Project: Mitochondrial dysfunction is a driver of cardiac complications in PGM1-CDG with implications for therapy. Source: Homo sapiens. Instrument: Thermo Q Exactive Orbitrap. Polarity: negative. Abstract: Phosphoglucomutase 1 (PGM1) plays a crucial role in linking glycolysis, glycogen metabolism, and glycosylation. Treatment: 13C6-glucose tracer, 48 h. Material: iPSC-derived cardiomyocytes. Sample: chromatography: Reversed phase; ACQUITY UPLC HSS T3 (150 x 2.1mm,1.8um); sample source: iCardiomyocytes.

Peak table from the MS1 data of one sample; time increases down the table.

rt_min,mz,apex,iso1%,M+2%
30.91,254.408,5.9e5,-,-
30.91,478.401,5.4e5,-,-
30.92,130.944,1.4e7,-,-
30.92,253.371,3.5e6,-,-
30.92,253.374,1.3e6,-,-
30.92,650.518,8.0e5,-,-
30.92,509.769,7.6e5,-,-
30.92,253.821,6.1e5,-,-
30.92,573.622,5.4e5,-,-
30.92,442.365,5.3e5,-,-
30.93,318.243,1.2e7,20,3
30.93,254.383,2.2e6,-,-
30.93,329.402,4.9e5,-,-
30.94,254.378,8.7e6,17,-
30.95,254.380,3.1e6,-,-
30.95,455.421,6.7e5,39,-
30.96,116.921,3.4e6,-,-
30.96,301.217,2.7e6,24,13
30.97,643.675,1.1e6,45,-
30.97,254.363,3.8e6,15,-
30.97,346.285,6.0e5,-,-
30.98,393.294,5.2e5,-,-
30.99,448.318,2.9e6,30,-
30.99,424.273,5.0e5,-,-
31.00,130.944,1.3e7,-,-
31.00,388.296,2.1e6,25,-
31.00,455.349,8.2e5,-,-
31.01,469.401,5.0e5,30,-
31.02,277.217,5.0e5,-,-
31.03,414.286,4.9e5,-,-
31.04,397.307,1.7e6,25,-
31.06,339.301,2.4e6,21,-
31.06,299.258,6.4e5,-,-
31.08,378.337,7.9e6,23,3
31.08,141.017,6.2e6,-,-
31.08,414.314,1.7e6,-,-
31.08,424.343,1.2e6,28,-
31.08,394.344,6.9e5,23,-
31.08,443.349,6.4e5,21,-
31.08,416.311,5.8e5,-,-
31.09,415.317,5.5e6,21,4
31.09,355.296,4.1e6,20,-
31.09,454.365,5.9e5,34,-
31.10,481.401,1.0e6,29,-
31.10,415.354,8.1e5,30,-
31.11,130.944,1.2e7,-,-
31.11,323.153,9.9e5,-,-
31.14,87.045,1.8e7,-,-
31.14,383.174,4.0e6,11,10
31.14,530.370,6.8e5,-,-
31.15,125.097,5.1e5,-,-
31.16,361.258,3.7e6,20,-
31.17,759.663,1.8e6,40,13
31.17,509.394,5.6e5,-,-
31.18,254.249,3.6e6,17,-
31.19,130.944,1.2e7,-,-
31.19,314.269,8.8e5,17,-
31.20,253.217,7.3e6,17,-
31.20,773.679,5.4e5,-,-
31.21,578.491,6.1e5,35,-
31.22,439.318,1.3e6,28,-
31.24,87.009,2.7e6,-,-
31.25,447.344,8.3e5,27,-
31.26,411.322,7.6e5,30,-
31.26,454.354,6.5e5,29,-
31.27,556.386,1.4e6,32,9
31.30,220.207,6.2e5,-,-
31.30,269.259,5.2e5,-,-
31.31,455.385,9.5e6,28,3
31.31,395.364,1.6e6,-,-
31.32,341.280,7.4e5,-,-
31.33,75.009,1.2e6,-,-
31.33,431.341,1.1e6,25,32
31.33,532.389,5.9e5,29,28
31.34,130.944,1.1e7,-,-
31.34,238.217,7.7e5,-,-
31.35,267.244,1.8e6,19,-
31.35,363.277,5.0e5,-,-
31.36,387.322,5.7e6,22,3
31.36,270.399,2.1e6,15,-
31.36,556.434,7.3e5,-,-
31.36,485.360,5.4e5,27,-
31.37,327.301,6.9e5,23,-
31.37,269.393,5.8e5,-,-
31.38,253.365,3.1e6,-,-
31.38,433.320,6.5e5,24,-
31.41,467.349,9.7e5,32,-
31.43,393.348,2.9e6,29,-
31.44,170.119,2.7e6,-,-
31.44,196.171,5.9e5,-,-
31.45,407.327,9.1e5,26,-
31.46,438.289,6.2e5,27,41
31.47,462.333,6.8e6,27,4
31.47,402.312,4.3e6,26,3
31.47,469.438,6.0e5,30,-
31.48,241.217,5.1e6,17,-
31.48,369.275,1.4e6,20,-
31.48,498.355,5.1e5,25,-
31.49,326.269,1.9e6,19,-
31.51,425.338,1.1e6,28,-
